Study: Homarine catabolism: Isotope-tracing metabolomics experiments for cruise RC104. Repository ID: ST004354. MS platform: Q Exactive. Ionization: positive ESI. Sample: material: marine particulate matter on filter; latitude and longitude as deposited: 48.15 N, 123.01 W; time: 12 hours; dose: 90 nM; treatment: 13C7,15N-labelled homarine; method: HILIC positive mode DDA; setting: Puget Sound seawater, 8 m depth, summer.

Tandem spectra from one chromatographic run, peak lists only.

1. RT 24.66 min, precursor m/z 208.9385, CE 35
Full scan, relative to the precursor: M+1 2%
{128.954/100.0%}

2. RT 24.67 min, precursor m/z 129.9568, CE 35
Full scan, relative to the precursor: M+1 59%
{56.909/0.5%|62.983/16.3%|129.957/100.0%}

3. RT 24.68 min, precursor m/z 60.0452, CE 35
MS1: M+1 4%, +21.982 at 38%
{60.045/100.0%}

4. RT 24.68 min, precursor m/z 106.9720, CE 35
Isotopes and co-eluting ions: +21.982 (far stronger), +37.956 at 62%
{53.477/87.2%|58.664/88.9%|74.570/98.3%|74.594/73.8%|77.621/67.1%|77.843/73.4%|77.873/100.0%|94.021/74.9%|98.400/75.3%|98.948/90.0%}

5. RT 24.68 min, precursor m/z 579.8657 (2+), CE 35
{128.954/100.0%|393.864/33.3%|552.812/4.2%|658.775/41.2%}

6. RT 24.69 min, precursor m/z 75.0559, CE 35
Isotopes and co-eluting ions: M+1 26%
{56.966/1.3%|57.046/17.3%|57.054/7.9%|58.030/38.3%|58.053/1.6%|58.074/1.7%|75.056/100.0%}

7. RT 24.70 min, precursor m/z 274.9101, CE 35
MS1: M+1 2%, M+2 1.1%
{128.954/100.0%|234.918/5.5%|274.910/7.1%}

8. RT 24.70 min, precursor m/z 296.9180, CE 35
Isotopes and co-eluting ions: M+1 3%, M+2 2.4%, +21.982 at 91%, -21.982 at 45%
{128.954/100.0%|214.024/30.8%|234.918/26.2%}

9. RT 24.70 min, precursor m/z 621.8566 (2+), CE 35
{128.954/100.0%|413.860/92.6%|414.362/3.2%|658.775/27.1%|698.768/32.1%}

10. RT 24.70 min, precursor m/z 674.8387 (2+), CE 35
{128.954/100.0%|144.928/4.8%|446.846/20.6%|466.843/92.4%|467.345/3.9%|658.775/8.4%|764.740/33.9%|822.743/15.2%|870.703/6.8%|888.714/3.0%}

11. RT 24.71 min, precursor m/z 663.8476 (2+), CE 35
{128.954/82.0%|214.345/3.9%|446.847/100.0%|447.349/4.1%|658.776/4.6%|764.740/34.1%|800.762/3.0%}

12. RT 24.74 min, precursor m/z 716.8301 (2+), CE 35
{128.954/88.4%|340.882/7.7%|446.846/41.1%|464.857/4.1%|486.839/100.0%|499.829/29.9%|504.850/6.2%|764.740/3.4%|870.704/26.9%|888.715/7.5%}

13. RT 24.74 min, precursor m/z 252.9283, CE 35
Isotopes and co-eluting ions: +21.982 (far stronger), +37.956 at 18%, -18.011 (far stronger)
{128.954/100.0%|146.926/4.1%|234.918/8.8%}

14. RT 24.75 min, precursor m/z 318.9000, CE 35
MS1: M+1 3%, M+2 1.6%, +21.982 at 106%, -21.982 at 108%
{128.954/100.0%|234.918/5.9%|274.910/26.6%}

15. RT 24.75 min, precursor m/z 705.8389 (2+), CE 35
{128.954/77.0%|446.846/13.7%|466.843/100.0%|467.345/6.2%|658.775/8.5%|764.739/27.5%|822.742/15.9%|870.704/6.3%}

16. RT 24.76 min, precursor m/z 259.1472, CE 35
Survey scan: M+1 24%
{128.954/100.0%|219.194/4.6%|219.205/4.3%}

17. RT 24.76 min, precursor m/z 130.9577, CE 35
{62.983/15.8%|68.077/0.6%|94.094/0.5%|130.958/100.0%}

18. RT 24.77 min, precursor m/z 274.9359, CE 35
{128.954/100.0%|234.918/5.6%}

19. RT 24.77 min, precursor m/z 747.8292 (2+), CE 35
{128.954/100.0%|499.829/83.3%|500.330/5.6%|658.775/4.4%|764.740/7.9%|870.704/48.2%|888.714/18.6%}

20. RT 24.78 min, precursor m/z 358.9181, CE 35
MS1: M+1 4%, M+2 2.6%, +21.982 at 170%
{128.954/100.0%|146.926/3.7%|234.918/7.5%|340.882/23.3%}

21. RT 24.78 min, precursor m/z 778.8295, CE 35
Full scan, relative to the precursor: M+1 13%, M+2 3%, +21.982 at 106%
{128.954/59.2%|340.882/8.3%|358.893/3.2%|446.846/31.3%|464.856/3.1%|486.839/100.0%|504.850/5.6%}

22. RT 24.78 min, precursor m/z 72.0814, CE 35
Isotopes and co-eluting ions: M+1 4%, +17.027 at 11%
{55.055/23.6%|56.050/0.9%|57.058/8.6%|72.082/100.0%}

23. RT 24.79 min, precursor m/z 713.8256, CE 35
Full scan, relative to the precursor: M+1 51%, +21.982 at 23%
{54.059/4.0%|54.082/3.6%|56.087/3.5%|62.898/3.8%|74.942/3.1%|78.956/68.8%|122.946/11.7%|128.954/100.0%|134.962/3.0%|144.927/26.8%|153.956/3.6%|227.059/3.8%|496.821/27.1%|505.826/3.8%|573.209/3.3%|608.771/4.1%}

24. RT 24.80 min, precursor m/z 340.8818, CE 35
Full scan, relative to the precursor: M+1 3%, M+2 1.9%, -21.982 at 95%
{128.954/100.0%|234.918/9.3%|340.882/13.2%}

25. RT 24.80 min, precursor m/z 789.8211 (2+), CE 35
{128.954/100.0%|519.825/6.0%|764.739/9.5%|870.704/20.6%|888.715/6.1%|910.696/77.0%|911.700/4.5%}

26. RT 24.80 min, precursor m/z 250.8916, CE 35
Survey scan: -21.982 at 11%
{128.954/7.0%|144.927/100.0%}

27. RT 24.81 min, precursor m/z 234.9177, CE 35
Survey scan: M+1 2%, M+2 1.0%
{128.954/100.0%}

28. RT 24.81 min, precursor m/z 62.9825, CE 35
{53.490/1.4%|62.983/100.0%}

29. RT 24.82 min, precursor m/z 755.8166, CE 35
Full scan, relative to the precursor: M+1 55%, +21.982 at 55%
{62.983/24.2%|78.956/31.7%|122.946/6.2%|128.954/62.9%|129.957/4.0%|144.927/100.0%|507.816/5.9%|568.785/4.5%|569.788/9.2%}

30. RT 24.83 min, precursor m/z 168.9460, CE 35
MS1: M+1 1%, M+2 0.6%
{128.954/100.0%}

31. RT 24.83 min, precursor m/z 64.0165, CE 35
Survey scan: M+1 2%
{52.957/100.0%|53.893/96.4%}

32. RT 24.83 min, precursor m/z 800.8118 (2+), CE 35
{128.954/59.4%|552.811/100.0%|976.668/14.7%}

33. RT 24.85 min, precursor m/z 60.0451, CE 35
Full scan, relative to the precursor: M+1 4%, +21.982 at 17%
{60.045/100.0%}

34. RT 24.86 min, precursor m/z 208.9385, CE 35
{128.954/100.0%}

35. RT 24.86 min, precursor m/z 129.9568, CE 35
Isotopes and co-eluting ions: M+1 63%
{50.014/0.5%|62.983/16.9%|109.935/0.5%|129.957/100.0%}

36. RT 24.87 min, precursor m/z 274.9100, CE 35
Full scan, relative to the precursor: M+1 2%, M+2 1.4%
{128.954/100.0%|234.918/5.1%|274.910/7.3%}

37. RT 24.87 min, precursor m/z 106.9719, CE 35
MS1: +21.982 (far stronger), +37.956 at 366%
{59.277/88.0%|59.754/82.5%|60.105/85.7%|63.334/100.0%|68.651/81.5%|74.690/87.9%|85.593/87.4%|94.536/77.0%|103.708/81.3%}

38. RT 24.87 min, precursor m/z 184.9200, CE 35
{128.954/15.8%|144.927/100.0%}

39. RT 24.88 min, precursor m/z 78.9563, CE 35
{50.471/2.0%|51.848/1.9%|56.009/2.3%|56.172/1.9%|56.217/2.6%|56.251/2.0%|56.966/2.3%|58.347/2.0%|58.349/2.1%|58.355/2.2%|58.377/2.5%|63.035/2.6%|63.998/2.8%|65.560/2.1%|65.573/2.1%|67.694/1.8%|68.262/2.2%|70.175/1.9%|70.581/1.9%|76.082/2.0%|78.956/100.0%}

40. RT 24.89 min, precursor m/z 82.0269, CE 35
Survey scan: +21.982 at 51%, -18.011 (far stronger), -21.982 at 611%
{56.966/14.1%|62.025/3.8%|64.998/3.8%|71.030/100.0%|80.035/23.4%}

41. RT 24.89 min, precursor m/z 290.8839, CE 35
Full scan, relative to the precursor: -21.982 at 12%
{128.954/8.9%|144.927/100.0%|290.884/7.6%}

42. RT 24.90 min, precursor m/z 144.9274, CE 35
{57.893/1.3%|62.945/1.1%|74.021/1.5%|74.092/1.4%|115.126/1.3%|144.927/100.0%}

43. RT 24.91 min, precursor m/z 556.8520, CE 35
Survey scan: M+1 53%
{63.012/5.6%|78.956/7.6%|128.954/100.0%|144.928/92.5%|209.926/5.2%|227.081/5.0%|354.727/5.1%|419.856/8.1%}

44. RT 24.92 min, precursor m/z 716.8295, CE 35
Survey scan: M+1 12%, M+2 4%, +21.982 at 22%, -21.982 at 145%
{128.954/100.0%|340.882/8.0%|446.846/30.0%|486.839/70.4%|499.829/5.3%|504.849/3.7%}

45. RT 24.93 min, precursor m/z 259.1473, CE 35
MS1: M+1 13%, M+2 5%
{128.954/100.0%|144.928/8.9%|215.990/15.9%}

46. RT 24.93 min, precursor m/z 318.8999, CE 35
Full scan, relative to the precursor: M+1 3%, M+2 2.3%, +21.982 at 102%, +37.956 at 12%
{128.954/100.0%|234.918/5.9%|274.910/25.0%}

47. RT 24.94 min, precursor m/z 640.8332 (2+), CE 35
{128.954/55.6%|144.928/44.8%|160.902/3.4%|454.834/100.0%|455.334/9.0%|463.834/17.8%|658.777/6.1%|764.739/23.2%|780.713/4.4%|800.760/5.3%|822.743/7.7%|870.703/12.3%|888.715/19.5%}

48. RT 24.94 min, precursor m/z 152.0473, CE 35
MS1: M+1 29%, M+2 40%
{52.031/0.8%|56.038/0.9%|58.066/16.1%|59.074/23.2%|110.072/2.0%|128.954/3.0%|152.047/100.0%}

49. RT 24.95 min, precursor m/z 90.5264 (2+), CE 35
{52.017/3.2%|54.839/3.1%|55.055/3.7%|56.058/4.5%|56.966/63.7%|57.218/3.1%|57.965/3.5%|59.224/3.3%|60.045/9.8%|65.040/3.8%|67.511/22.6%|67.852/3.2%|70.066/3.6%|70.610/4.0%|72.045/10.2%|72.082/100.0%|73.040/4.5%|73.085/13.2%|76.516/13.9%|79.019/20.6%|88.017/3.7%|88.024/18.7%|119.455/3.3%|149.913/3.4%|156.739/3.4%}

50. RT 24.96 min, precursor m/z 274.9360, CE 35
{128.954/100.0%|234.918/5.1%}

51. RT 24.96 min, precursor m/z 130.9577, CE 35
{51.977/0.6%|62.983/16.0%|87.092/1.2%|130.958/100.0%}
